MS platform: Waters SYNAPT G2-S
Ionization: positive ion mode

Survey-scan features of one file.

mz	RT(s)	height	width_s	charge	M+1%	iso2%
285.166	402	9.9e2	36	-	-	-
239.089	402	9.0e2	83	-	-	-
249.185	402	8.8e2	61	-	-	-
539.281	402	8.6e2	54	-	-	-
275.161	405	1.8e3	34	-	-	-
353.193	405	1.8e3	22	-	-	-
309.166	405	1.7e3	17	-	-	-
307.152	405	1.4e3	66	-	-	-
335.184	405	1.3e3	62	-	-	-
391.209	405	1.3e3	41	-	-	-
367.210	405	1.2e3	69	-	-	-
351.213	405	1.2e3	69	-	-	-
407.204	405	1.2e3	37	-	-	-
395.240	405	1.2e3	32	-	-	-
137.133	405	1.2e3	25	-	-	-
375.214	405	1.1e3	29	-	-	-
395.204	405	1.1e3	44	-	-	-
535.213	405	1.1e3	17	-	-	-
291.157	405	1.1e3	54	-	-	-
325.198	405	1.0e3	58	-	-	-
425.214	405	8.5e2	41	-	-	-
419.240	405	8.3e2	45	-	-	-
337.199	405	8.0e2	36	-	-	-
417.224	405	7.4e2	41	-	-	-
423.200	405	7.2e2	41	-	-	-
409.220	410	1.5e3	22	-	-	-
347.183	410	1.3e3	37	-	-	-
377.230	410	1.2e3	44	-	-	-
251.201	410	1.1e3	20	-	-	-
361.199	410	9.7e2	29	-	-	-
487.246	410	8.0e2	29	-	-	-
273.184	410	7.5e2	29	-	-	-
389.194	410	6.2e2	54	-	-	-
317.174	414	1.8e3	17	-	-	-
149.133	414	1.7e3	29	-	-	-
262.112	419	1.8e3	15	-	-	-
185.133	419	1.6e3	28	-	-	-
259.169	419	1.2e3	41	-	-	-
207.138	419	1.1e3	12	-	-	-
311.184	419	8.5e2	41	-	-	-
414.269	419	7.4e2	114	-	-	-
301.213	419	5.1e2	33	-	-	-
163.148	422	1.5e3	17	-	-	-
217.122	422	1.4e3	81	-	-	-
379.212	422	5.4e2	15	-	-	-
259.094	426	1.6e3	15	-	-	-
308.208	426	1.2e3	25	-	-	-
331.189	426	5.8e2	28	-	-	-
100.957	430	1.8e3	145	-	-	-
467.223	430	1.2e3	41	-	-	-
469.203	430	1.1e3	32	-	-	-
315.121	430	8.8e2	13	-	-	-
343.170	430	7.2e2	16	-	-	-
417.190	430	5.9e2	32	-	-	-
417.152	430	4.6e2	37	-	-	-
135.081	430	3.3e2	17	-	-	-
185.114	434	4.3e2	25	-	-	-
156.043	434	3.7e2	108	-	-	-
359.220	434	3.2e2	45	-	-	-
371.165	439	1.8e3	16	-	-	-
141.984	439	1.3e3	141	-	-	-
469.239	439	1.3e3	28	-	-	-
203.179	439	1.1e3	16	-	-	-
483.222	439	7.1e2	20	-	-	-
448.858	439	5.4e2	28	-	-	-
448.353	439	4.9e2	32	-	-	-
383.171	439	3.9e2	25	-	-	-
429.243	439	3.0e2	45	-	-	-
115.964	442	1.6e3	157	-	-	-
179.065	442	7.9e2	48	-	-	-
481.278	442	6.7e2	23	-	-	-
156.890	442	5.0e2	60	-	-	-
214.918	442	4.3e2	45	-	-	-
483.253	442	3.6e2	15	-	-	-
507.256	447	4.8e2	45	-	-	-
112.967	447	4.6e2	89	-	-	-
126.960	447	4.2e2	92	-	-	-
231.140	447	3.3e2	23	-	-	-
245.079	450	1.8e3	16	-	-	-
493.275	450	1.4e3	20	-	-	-
269.173	450	7.7e2	23	-	-	-
505.277	450	7.3e2	45	-	-	-
448.359	450	5.9e2	23	-	-	-
209.116	454	1.0e3	20	-	-	-
255.157	454	3.9e2	28	-	-	-
346.309	454	2.6e2	32	-	-	-
339.251	459	7.2e2	20	-	-	-
447.235	459	6.0e2	15	-	-	-
288.922	459	5.8e2	69	-	-	-
465.282	459	4.3e2	45	-	-	-
423.233	459	3.8e2	35	-	-	-
219.173	462	1.1e3	23	-	-	-
220.934	462	3.3e2	63	-	-	-
531.257	462	3.1e2	20	-	-	-
519.330	462	2.4e2	20	-	-	-
303.193	462	2.0e2	31	-	-	-
217.105	467	1.4e3	155	-	-	-
443.200	467	2.9e2	23	-	-	-
143.959	467	2.8e2	64	-	-	-
453.167	470	1.4e3	23	-	-	-
